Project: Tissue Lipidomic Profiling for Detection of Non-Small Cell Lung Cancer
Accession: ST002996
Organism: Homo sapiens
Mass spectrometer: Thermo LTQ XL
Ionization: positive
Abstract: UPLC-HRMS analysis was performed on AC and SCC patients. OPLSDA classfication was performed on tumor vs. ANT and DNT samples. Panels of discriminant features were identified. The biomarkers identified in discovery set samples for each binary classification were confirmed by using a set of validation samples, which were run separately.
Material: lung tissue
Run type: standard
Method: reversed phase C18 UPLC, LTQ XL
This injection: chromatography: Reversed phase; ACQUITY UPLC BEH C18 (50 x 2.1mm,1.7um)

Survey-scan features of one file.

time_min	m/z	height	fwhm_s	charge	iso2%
8.82	1229.9643	1.6e3	19	-	-
8.82	146.1163	1.3e3	43	-	-
8.82	146.1649	1.3e3	24	-	-
8.82	192.1368	1.1e3	41	-	-
8.86	432.2334	2.3e3	103	-	-
8.86	431.4122	2.2e3	24	-	-
8.86	136.0744	1.9e3	46	-	-
8.86	132.0643	1.5e3	39	-	-
8.86	143.0803	1.4e3	36	-	-
8.90	205.0864	3.8e3	19	-	-
8.90	797.1435	3.2e3	22	-	-
8.90	618.9508	2.3e3	14	-	-
8.90	97.0384	1.5e3	36	-	-
8.90	142.9373	1.4e3	14	-	-
8.90	315.7923	1.3e3	14	-	-
8.94	429.8277	2.8e3	14	-	-
8.94	967.1088	2.5e3	14	-	-
8.94	279.1510	1.7e3	22	-	-
8.94	197.2950	1.5e3	46	-	-
8.94	359.3703	1.3e3	22	-	-
8.98	197.3740	6.8e3	24	-	-
8.98	80.9468	4.6e3	39	-	-
8.98	288.9201	1.9e3	63	-	-
8.98	190.1227	1.1e3	22	-	-
8.98	174.1111	9.4e2	10	-	-
9.02	199.2936	3.6e3	43	-	-
9.02	201.0067	1.3e3	19	-	-
9.06	144.9815	3.6e3	27	-	-
9.06	139.1217	2.3e3	159	-	-
9.06	159.1116	1.1e3	24	-	-
9.06	54.0191	9.6e2	19	-	-
9.10	96.0465	4.1e3	19	-	-
9.10	205.1189	1.5e3	14	-	-
9.10	231.1152	1.4e3	17	-	-
9.15	406.3310	3.8e3	63	-	-
9.15	228.1964	3.1e3	12	-	-
9.15	508.5836	2.2e3	15	-	-
9.15	350.2637	1.8e3	82	-	-
9.15	268.0768	1.3e3	19	-	-
9.15	201.1105	1.1e3	48	-	-
9.19	508.5764	6.6e3	17	1	-
9.19	102.0887	2.9e3	7	-	-
9.19	407.3283	1.8e3	31	-	-
9.19	370.2922	1.6e3	43	-	-
9.19	130.1214	1.4e3	27	-	-
9.19	289.2261	1.3e3	22	-	-
9.23	186.0443	4.4e3	24	-	-
9.23	275.2759	1.6e3	43	-	-
9.23	143.1530	1.3e3	46	-	-
9.23	213.1507	1.2e3	24	-	-
9.27	274.2752	3.2e3	14	-	-
9.27	199.2972	1.5e3	24	-	-
9.31	429.4176	2.6e3	97	-	-
9.35	97.0749	2.2e3	36	-	-
9.35	284.2924	1.3e3	24	-	-
9.35	281.3206	1.2e3	14	-	-
9.35	283.4444	1.0e3	24	-	-
9.35	177.0057	1.0e3	19	-	-
9.39	429.8144	3.0e3	31	-	-
9.39	374.3470	2.6e3	116	-	-
9.39	146.9797	2.5e3	31	-	-
9.39	141.1545	2.1e3	39	-	-
9.39	618.9318	2.1e3	29	-	-
9.39	241.7718	2.0e3	31	-	-
9.39	1229.9415	1.9e3	36	-	-
9.39	315.7804	1.7e3	22	-	-
9.39	161.1059	1.7e3	72	-	-
9.39	60.4410	1.4e3	82	-	-
9.43	199.2829	2.7e3	19	-	-
9.43	386.3544	2.4e3	84	-	-
9.43	338.3218	1.3e3	43	-	-
9.47	96.0465	5.4e3	29	-	-
9.47	210.1320	2.2e3	192	-	-
9.47	125.1061	2.2e3	34	-	-
9.47	457.4376	1.8e3	17	-	-
9.47	302.3029	1.8e3	84	-	-
9.47	238.0486	1.7e3	34	-	-
9.47	158.0552	1.3e3	29	-	-
9.47	84.0849	1.2e3	27	-	-
9.51	163.1222	3.0e3	31	-	-
9.51	536.5708	2.7e3	22	-	-
9.51	226.9499	2.2e3	87	-	-
9.51	174.1278	1.9e3	87	-	-
9.51	139.0489	1.8e3	31	-	-
9.51	197.4591	1.4e3	36	-	-
9.51	53.9951	1.1e3	19	-	-
9.55	431.3858	2.9e3	27	-	-
9.55	212.1503	2.7e3	51	-	-
9.55	967.0781	2.3e3	29	-	-
9.55	431.4125	2.2e3	36	-	-
9.55	413.2667	1.9e3	55	-	-
9.55	164.1438	1.8e3	14	-	-
9.55	190.1232	1.8e3	19	-	-
9.55	203.2213	1.5e3	24	-	-
9.55	53.5418	1.4e3	75	-	-
9.55	69.6357	1.3e3	53	-	-
9.59	149.0217	2.0e3	56	-	-
9.59	197.2995	1.5e3	12	-	-
9.59	191.0301	1.2e3	31	-	-
9.59	755.4676	1.1e3	19	-	-
